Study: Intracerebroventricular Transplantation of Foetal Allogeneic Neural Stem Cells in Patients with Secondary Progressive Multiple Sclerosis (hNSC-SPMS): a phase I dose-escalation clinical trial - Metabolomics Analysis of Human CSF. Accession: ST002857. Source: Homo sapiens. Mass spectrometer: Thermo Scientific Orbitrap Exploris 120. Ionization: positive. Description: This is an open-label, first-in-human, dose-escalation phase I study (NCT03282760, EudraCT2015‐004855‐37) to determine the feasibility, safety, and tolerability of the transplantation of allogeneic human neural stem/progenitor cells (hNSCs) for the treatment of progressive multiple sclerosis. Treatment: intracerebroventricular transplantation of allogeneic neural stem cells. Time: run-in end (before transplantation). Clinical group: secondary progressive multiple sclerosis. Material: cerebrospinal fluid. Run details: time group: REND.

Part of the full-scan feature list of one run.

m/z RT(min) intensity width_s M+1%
215.1278 1.97 6.3e4 2 -
237.1097 1.97 5.2e4 2 -
175.0899 1.97 4.8e4 17 -
595.1561 1.97 4.5e4 17 -
441.1884 1.97 4.2e4 2 -
179.1060 1.97 3.9e4 5 -
243.1955 1.97 3.9e4 6 -
109.0226 1.97 4.5e5 15 -
251.1617 1.97 3.1e5 1 -
123.9645 1.97 2.3e5 16 -
349.2585 1.97 1.5e5 1 -
223.1302 1.97 1.1e5 2 -
667.1770 1.97 9.3e4 19 -
211.1693 1.97 7.1e4 2 -
283.1523 1.97 5.9e4 3 -
227.1279 1.97 5.3e4 9 -
147.0764 1.97 3.7e4 14 -
73.0468 1.98 2.5e5 2 -
118.5278 1.98 2.5e5 17 -
111.0806 1.98 6.0e4 2 -
115.0731 1.98 6.4e5 2 -
233.0785 1.98 2.9e5 1 -
109.5218 1.98 2.2e5 17 -
91.0575 1.98 1.7e5 1 -
90.0085 1.98 1.6e5 5 -
130.5217 1.98 1.5e5 14 -
373.0981 1.98 1.2e5 19 -
131.0888 1.98 9.2e4 1 -
213.1849 1.98 5.1e4 3 -
153.0910 1.98 4.4e4 10 -
420.2898 1.98 3.6e4 2 -
368.2408 1.98 3.8e5 1 -
97.5145 1.98 2.8e5 15 -
179.0637 1.98 1.2e5 2 -
217.0811 1.98 1.2e5 2 -
249.1096 1.98 9.0e4 2 -
167.9985 1.98 8.9e4 14 -
207.0175 1.98 6.4e4 15 -
782.2274 1.98 4.4e4 1 -
225.1486 1.98 4.2e4 7 -
